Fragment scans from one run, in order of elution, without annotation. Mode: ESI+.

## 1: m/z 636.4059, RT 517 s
Weak (<15%)	133.064, 168.046, 175.092, 226.947, 254.150, 301.139, 323.215, 353.234, 354.239, 355.237, 376.203, 418.221
Strong (>15%)	174.089, 322.213, 415.215, 416.224, 417.225, 636.409

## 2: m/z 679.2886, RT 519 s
Weak (<15%)	156.138, 168.048, 210.094, 244.080, 245.081, 280.053, 303.184, 326.124, 352.289, 384.197, 385.196, 457.271, 517.250, 676.417, 677.429
Strong (>15%)	268.167, 351.287, 679.288

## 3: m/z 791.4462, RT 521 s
Weak (<15%)	174.089, 175.089, 322.218, 353.233, 354.236, 366.240, 368.198, 380.201, 392.224, 393.228, 399.216, 400.217, 418.225, 448.196
Strong (>15%)	398.212, 416.224, 417.225, 791.446

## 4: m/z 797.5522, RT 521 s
Weak (<15%)	110.103, 147.080, 189.091, 229.118, 257.148, 313.213, 367.250, 395.261, 399.218, 414.268, 793.447, 795.450
Strong (>15%)	245.149, 413.267, 417.225, 418.229, 794.453, 797.551

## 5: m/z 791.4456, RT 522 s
Weak (<15%)	174.088, 322.212, 323.216, 353.232, 366.238, 367.242, 380.205, 392.230, 399.216, 400.216, 418.222, 448.196, 788.442, 789.432
Strong (>15%)	398.212, 416.223, 417.226, 791.446

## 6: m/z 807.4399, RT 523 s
Weak (<15%)	148.075, 159.119, 203.101, 258.146, 287.160, 318.112, 352.217, 369.204, 399.231, 432.204
Strong (>15%)	202.122, 219.099, 366.239, 368.207, 398.227, 464.188, 805.431, 807.443

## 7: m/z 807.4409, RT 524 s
Weak (<15%)	174.089, 188.102, 202.121, 219.099, 287.160, 288.164, 316.189, 318.114, 366.239, 368.201, 399.233, 432.202, 464.186, 465.192, 789.423, 805.422
Strong (>15%)	398.229, 807.441

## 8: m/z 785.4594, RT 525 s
Weak (<15%)	97.011, 105.069, 145.063, 149.097, 153.060, 165.074, 185.097, 191.103, 213.125, 230.114, 345.268, 395.246, 409.220, 686.391
Strong (>15%)	344.257, 376.229, 408.218, 785.458

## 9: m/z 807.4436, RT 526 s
Weak (<15%)	174.089, 202.121, 219.100, 287.162, 290.118, 300.141, 316.189, 318.114, 366.241, 367.245, 368.204, 384.209, 399.232, 432.206, 464.191, 789.432
Strong (>15%)	398.230, 807.444

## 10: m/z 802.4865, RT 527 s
Weak (<15%)	161.095, 202.122, 245.135, 287.162, 318.112, 344.258, 366.240, 368.201, 376.233, 408.221, 464.191, 686.386, 788.456, 789.433
Strong (>15%)	398.228, 785.460, 786.463, 787.459

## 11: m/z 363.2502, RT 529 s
Weak (<15%)	361.236
Strong (>15%)	363.250

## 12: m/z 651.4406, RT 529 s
Weak (<15%)	138.030, 193.084, 211.055, 235.127, 245.134, 283.113, 291.193, 327.232, 337.108, 341.210, 353.268, 446.214, 503.300, 579.335, 633.435, 648.372
Strong (>15%)	649.412, 651.444

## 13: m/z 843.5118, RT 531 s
Weak (<15%)	168.047, 202.119, 219.100, 244.130, 287.158, 300.134, 399.233, 400.196, 400.232, 401.203, 432.189, 785.461, 826.398
Strong (>15%)	318.114, 398.230, 464.188, 841.402, 843.508

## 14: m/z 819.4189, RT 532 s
Weak (<15%)	97.012, 119.085, 131.084, 137.041, 202.081, 205.103, 259.115, 259.166, 279.097, 344.256, 378.219, 380.219, 408.222, 720.355, 817.394
Strong (>15%)	111.025, 161.095, 819.418

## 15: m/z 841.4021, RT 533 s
Weak (<15%)	174.088, 202.119, 219.100, 287.163, 290.118, 300.142, 318.115, 366.241, 368.201, 398.228, 400.202, 432.190, 434.189, 464.189, 498.153, 500.146, 823.389
Strong (>15%)	841.402

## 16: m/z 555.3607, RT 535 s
Weak (<15%)	161.096, 174.086, 194.115, 524.354, 553.406
Strong (>15%)	555.360

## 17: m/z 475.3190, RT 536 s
Weak (<15%)	161.131, 190.080, 197.093, 229.181, 244.142, 250.066, 261.147, 389.353, 419.244
Strong (>15%)	187.073, 243.137, 475.318

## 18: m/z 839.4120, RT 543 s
Weak (<15%)	174.089, 188.104, 191.105, 202.119, 219.099, 234.092, 287.163, 290.117, 380.221, 384.213, 399.231, 432.198, 465.189
Strong (>15%)	318.111, 366.240, 398.228, 464.188, 839.411

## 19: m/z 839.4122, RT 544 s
Weak (<15%)	234.091, 287.163, 300.134, 352.227, 367.237, 385.220, 400.194, 414.191
Strong (>15%)	202.119, 290.115, 318.111, 366.239, 368.197, 398.229, 399.236, 430.201, 464.194, 839.410

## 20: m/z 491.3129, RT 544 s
Weak (<15%)	105.068, 473.311, 488.285
Strong (>15%)	491.311

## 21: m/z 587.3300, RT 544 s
Weak (<15%)	166.070, 174.089, 187.032, 188.105, 220.076, 224.113, 252.167, 278.128, 336.227, 344.260, 357.168, 367.241, 376.225, 398.210, 399.223
Strong (>15%)	251.162, 366.238, 587.331

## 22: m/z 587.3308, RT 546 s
Weak (<15%)	129.071, 143.085, 157.104, 165.092, 171.122, 174.089, 188.103, 220.075, 220.102, 224.111, 244.079, 251.162, 256.259, 336.226, 367.240, 398.212
Strong (>15%)	366.241, 587.331

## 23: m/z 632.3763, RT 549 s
Weak (<15%)	129.068, 166.073, 168.048, 174.090, 185.132, 190.074, 220.076, 337.271, 366.239, 367.239, 375.208, 400.230, 410.195, 531.326, 629.429, 630.382, 630.451
Strong (>15%)	632.375

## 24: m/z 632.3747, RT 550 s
Weak (<15%)	102.066, 147.117, 151.045, 168.048, 174.089, 220.076, 245.060, 268.109, 302.131, 319.145, 321.272, 344.262, 366.242, 367.237, 400.226, 588.374, 630.421
Strong (>15%)	632.375

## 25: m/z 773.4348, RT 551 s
Weak (<15%)	173.097, 209.132, 316.186, 356.166, 360.243, 364.219, 366.178, 366.237, 398.209, 416.221, 430.191, 432.202, 633.375, 717.425, 770.398, 771.504
Strong (>15%)	368.200, 773.435

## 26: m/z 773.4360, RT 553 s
Weak (<15%)	122.059, 148.073, 202.118, 246.089, 360.245, 370.200, 376.251, 385.235, 397.205, 398.222, 399.217, 430.197, 432.199, 436.212, 718.376
Strong (>15%)	366.239, 368.201, 773.433

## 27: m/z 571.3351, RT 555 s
Weak (<15%)	137.048, 150.126, 174.089, 220.077, 224.114, 251.163, 323.211, 366.240, 374.214
Strong (>15%)	571.336

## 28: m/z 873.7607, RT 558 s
Weak (<15%)	151.096, 164.105, 166.083, 183.086, 193.143, 208.130, 225.132, 234.182, 277.235, 294.240, 306.242, 309.227, 332.257, 430.365, 431.372, 450.384
Strong (>15%)	448.376, 449.380

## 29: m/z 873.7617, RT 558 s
Weak (<15%)	150.126, 166.084, 193.143, 206.150, 217.125, 225.133, 248.204, 250.179, 276.231, 277.239, 292.229, 306.239, 344.260, 431.362, 871.505
Strong (>15%)	430.363, 448.376, 449.379

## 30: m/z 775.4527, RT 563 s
Weak (<15%)	173.133, 300.141, 318.240, 319.248, 344.209, 353.228, 366.238, 367.244, 368.200, 369.206, 384.197, 432.201, 433.198, 448.375, 548.283, 773.441
Strong (>15%)	400.226, 775.450

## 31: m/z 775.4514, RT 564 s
Weak (<15%)	148.073, 174.089, 246.097, 268.165, 300.135, 336.232, 366.239, 367.246, 368.202, 369.202, 384.195, 398.210, 400.226, 432.200, 433.205, 434.196, 773.431
Strong (>15%)	775.451

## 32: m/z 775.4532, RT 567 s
Weak (<15%)	148.073, 174.089, 188.105, 220.077, 300.138, 336.230, 366.240, 367.244, 368.202, 368.244, 369.206, 384.198, 399.220, 400.230, 432.200, 433.203, 434.199
Strong (>15%)	775.453

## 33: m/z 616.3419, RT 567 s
Weak (<15%)	329.213
Strong (>15%)	143.088, 166.068, 174.086, 212.154, 224.145, 226.113, 336.227, 342.189, 352.223, 366.241, 367.246, 368.205, 390.210, 398.209, 613.403, 614.450, 616.340

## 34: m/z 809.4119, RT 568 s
Weak (<15%)	145.101, 174.088, 254.154, 300.141, 366.240, 367.242, 368.203, 400.205, 401.206, 402.163, 432.198, 433.203, 434.201, 466.162, 468.159, 753.464, 789.429
Strong (>15%)	809.413

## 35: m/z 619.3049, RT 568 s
Weak (<15%)	148.071, 166.065, 187.146, 196.127, 284.203, 331.948, 336.228, 367.240, 376.233, 392.219, 475.990, 540.002, 558.015, 616.340, 617.434
Strong (>15%)	366.240, 398.211, 619.303

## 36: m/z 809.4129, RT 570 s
Weak (<15%)	148.074, 175.108, 177.074, 220.077, 366.240, 368.202, 370.191, 384.196, 432.202, 448.370, 466.158, 467.170, 468.155, 509.348, 753.475, 754.472, 789.413
Strong (>15%)	809.413

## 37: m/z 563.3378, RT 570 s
Weak (<15%)	155.083, 161.099, 560.390
Strong (>15%)	561.395, 563.339

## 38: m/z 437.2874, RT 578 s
Weak (<15%)	118.065, 127.076, 179.106, 399.325, 435.283
Strong (>15%)	437.289

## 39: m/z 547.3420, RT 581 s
Weak (<15%)	166.071, 166.093, 199.153, 363.319, 413.302, 432.318, 468.357, 544.335, 545.341, 545.372
Strong (>15%)	547.342

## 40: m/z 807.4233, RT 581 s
Weak (<15%)	148.072, 151.081, 213.128, 367.245, 368.202, 376.226, 380.201, 399.218, 433.199, 464.176, 465.167, 753.465, 804.490, 805.517
Strong (>15%)	366.238, 398.212, 432.198, 807.419

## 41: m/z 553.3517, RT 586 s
Weak (<15%)	133.107, 138.039, 161.134, 166.068, 175.070, 181.098, 224.114, 384.223, 385.234, 550.262
Strong (>15%)	383.220, 553.352

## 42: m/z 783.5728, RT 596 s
Weak (<15%)	301.142, 302.147, 414.268, 781.470
Strong (>15%)	393.297, 394.301, 413.266

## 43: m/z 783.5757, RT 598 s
Weak (<15%)	414.270
Strong (>15%)	393.298, 394.302, 413.266

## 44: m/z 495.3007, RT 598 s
Weak (<15%)	242.281, 270.313, 363.207, 413.263, 414.267, 415.271, 493.347
Strong (>15%)	495.300

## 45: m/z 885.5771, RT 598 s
Weak (<15%)	301.138, 360.236, 361.236, 414.271, 415.268, 438.215, 494.567, 495.570, 497.311, 609.268, 885.565
Strong (>15%)	413.267, 495.300, 496.304

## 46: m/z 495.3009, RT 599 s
Weak (<15%)	270.318, 273.154, 413.271, 414.273, 492.549
Strong (>15%)	495.299

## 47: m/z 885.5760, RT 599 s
Weak (<15%)	166.072, 301.141, 302.161, 361.240, 439.213, 497.306, 497.358, 591.254, 609.270, 885.577
Strong (>15%)	360.236, 413.267, 414.268, 438.213, 494.566, 495.300, 495.563, 496.303

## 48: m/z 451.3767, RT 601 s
Weak (<15%)	156.137, 211.074, 301.139, 360.236, 414.269, 436.331, 437.332, 448.350, 449.332
Strong (>15%)	413.267, 451.375

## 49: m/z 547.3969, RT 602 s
Weak (<15%)	138.028, 149.093, 150.099, 165.052, 167.063, 179.069, 193.084, 193.119, 219.099, 237.110, 250.118, 279.120, 282.112, 306.138, 529.383
Strong (>15%)	166.059, 305.135, 547.396

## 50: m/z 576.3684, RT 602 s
Weak (<15%)	147.081, 166.066, 188.052, 216.142, 218.137, 234.184, 238.119, 321.205, 362.239, 376.239, 388.246, 555.414
Strong (>15%)	361.236, 387.249, 576.367

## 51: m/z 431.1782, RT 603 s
Weak (<15%)	109.103, 281.232, 402.133, 412.360, 415.145, 416.151, 429.293, 429.327
Strong (>15%)	431.179

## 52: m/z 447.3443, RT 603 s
Weak (<15%)	163.114, 172.095, 179.104, 427.353, 445.231, 445.364
Strong (>15%)	445.321, 447.345

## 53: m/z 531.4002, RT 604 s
Weak (<15%)	161.097, 193.121, 210.847, 360.322, 528.373, 529.388
Strong (>15%)	531.401

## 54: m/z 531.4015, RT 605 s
Weak (<15%)	193.120, 254.097, 469.319, 517.376, 529.389
Strong (>15%)	531.400

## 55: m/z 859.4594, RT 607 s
Weak (<15%)	174.139, 175.109, 289.144, 315.153, 377.234, 378.223, 467.534, 481.158, 545.334, 688.453, 855.499, 856.546, 856.617, 857.444
Strong (>15%)	329.171, 376.229, 857.532, 859.459

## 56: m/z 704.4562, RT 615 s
Weak (<15%)	97.012, 140.057, 150.041, 166.068, 194.102, 225.123, 358.183, 372.196, 390.205, 392.223, 447.228, 475.294, 503.338, 686.445, 701.462
Strong (>15%)	152.055, 178.069, 704.455

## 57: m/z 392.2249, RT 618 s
Weak (<15%)	91.052, 150.033, 159.114, 167.033, 185.123, 389.299, 392.228
Strong (>15%)	149.023

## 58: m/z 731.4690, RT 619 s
Weak (<15%)	163.108, 172.091, 249.109, 263.126, 275.158, 333.203, 362.212, 392.223, 416.224, 419.267, 713.443, 728.446, 728.517
Strong (>15%)	361.197, 417.261, 418.264, 729.498, 731.469

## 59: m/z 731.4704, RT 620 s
Weak (<15%)	133.101, 277.141, 331.223, 333.198, 358.221, 361.265, 362.203, 363.216, 501.341, 530.350, 628.433, 713.454, 728.522, 729.522
Strong (>15%)	361.199, 417.260, 418.263, 731.471

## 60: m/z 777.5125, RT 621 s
Weak (<15%)	105.069, 151.111, 157.097, 291.190, 499.317, 517.349, 518.350, 534.352, 559.360, 631.382, 632.379, 729.495, 759.493, 775.483
Strong (>15%)	251.163, 363.213, 364.219, 777.510

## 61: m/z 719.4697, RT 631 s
Weak (<15%)	153.062, 166.067, 172.094, 251.163, 254.105, 272.126, 278.122, 364.216, 374.211, 392.223, 408.216, 459.310, 475.302, 717.476
Strong (>15%)	305.174, 344.257, 363.212, 719.469

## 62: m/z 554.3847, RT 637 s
Weak (<15%)	137.081, 150.088, 152.068, 161.131, 169.070, 180.135, 196.131, 210.086, 228.100, 282.313, 381.246, 382.255, 483.318, 552.603
Strong (>15%)	227.094, 554.385

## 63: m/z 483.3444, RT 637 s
Weak (<15%)	172.097, 254.102, 441.295, 480.546, 481.322, 481.520
Strong (>15%)	480.513, 483.343

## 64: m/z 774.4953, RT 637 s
Weak (<15%)	174.087, 191.105, 203.100, 219.098, 227.093, 244.129, 273.129, 318.116, 336.106, 354.204, 448.214, 771.488, 772.511
Strong (>15%)	230.115, 272.126, 334.105, 447.202, 774.494

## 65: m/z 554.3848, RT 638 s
Weak (<15%)	107.085, 124.085, 152.066, 180.128, 228.097, 282.320, 381.244, 536.383, 552.376
Strong (>15%)	227.095, 229.092, 554.383

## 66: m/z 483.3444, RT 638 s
Weak (<15%)	164.071, 172.095, 254.098, 256.258, 442.297, 481.332, 481.549
Strong (>15%)	441.297, 480.514, 480.549, 481.518, 483.344

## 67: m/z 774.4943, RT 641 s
Weak (<15%)	174.089, 191.103, 219.098, 242.115, 244.130, 273.128, 286.138, 287.160, 354.205, 370.199, 426.200, 448.207
Strong (>15%)	202.120, 203.105, 272.126, 334.107, 447.204, 774.495

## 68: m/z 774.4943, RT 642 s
Weak (<15%)	174.088, 188.101, 191.103, 203.103, 233.116, 244.133, 270.146, 273.133, 286.140, 334.108, 354.203, 370.197, 385.220, 448.208
Strong (>15%)	202.120, 272.126, 447.205, 774.494

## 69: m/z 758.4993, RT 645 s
Weak (<15%)	109.100, 124.085, 135.064, 140.053, 188.103, 217.116, 244.130, 258.149, 286.142, 301.178, 337.104, 448.209, 755.457, 756.505
Strong (>15%)	202.120, 287.161, 398.230, 758.499

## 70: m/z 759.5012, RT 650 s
Weak (<15%)	131.088, 244.131, 258.147, 287.162, 288.163, 301.181, 344.256, 359.262, 375.221, 398.210, 571.425, 756.478, 756.749, 757.478
Strong (>15%)	277.141, 445.294, 446.293, 759.499

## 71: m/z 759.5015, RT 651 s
Weak (<15%)	135.042, 202.120, 263.126, 275.159, 277.140, 347.223, 349.199, 359.255, 362.200, 398.221, 447.297, 473.332, 531.338, 741.493
Strong (>15%)	361.197, 445.292, 446.295, 759.500

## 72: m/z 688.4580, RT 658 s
Weak (<15%)	152.075, 188.103, 189.118, 203.124, 219.101, 254.102, 258.142, 335.109, 398.235, 451.352, 520.329, 668.481, 685.485, 686.483, 686.659
Strong (>15%)	202.119, 287.162, 688.458

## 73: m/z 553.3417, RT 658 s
Weak (<15%)	208.078, 209.089, 254.079, 282.307, 441.218, 442.220, 497.397, 551.359, 551.629
Strong (>15%)	497.280, 498.282

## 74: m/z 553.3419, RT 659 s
Weak (<15%)	441.213, 499.284, 550.630, 551.407
Strong (>15%)	497.279, 498.279

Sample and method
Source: Cyanobacteria
Instrument: maXis
Data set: Cyanobacteria Plate 32 33 34
Keywords: cyanobacterial extracts
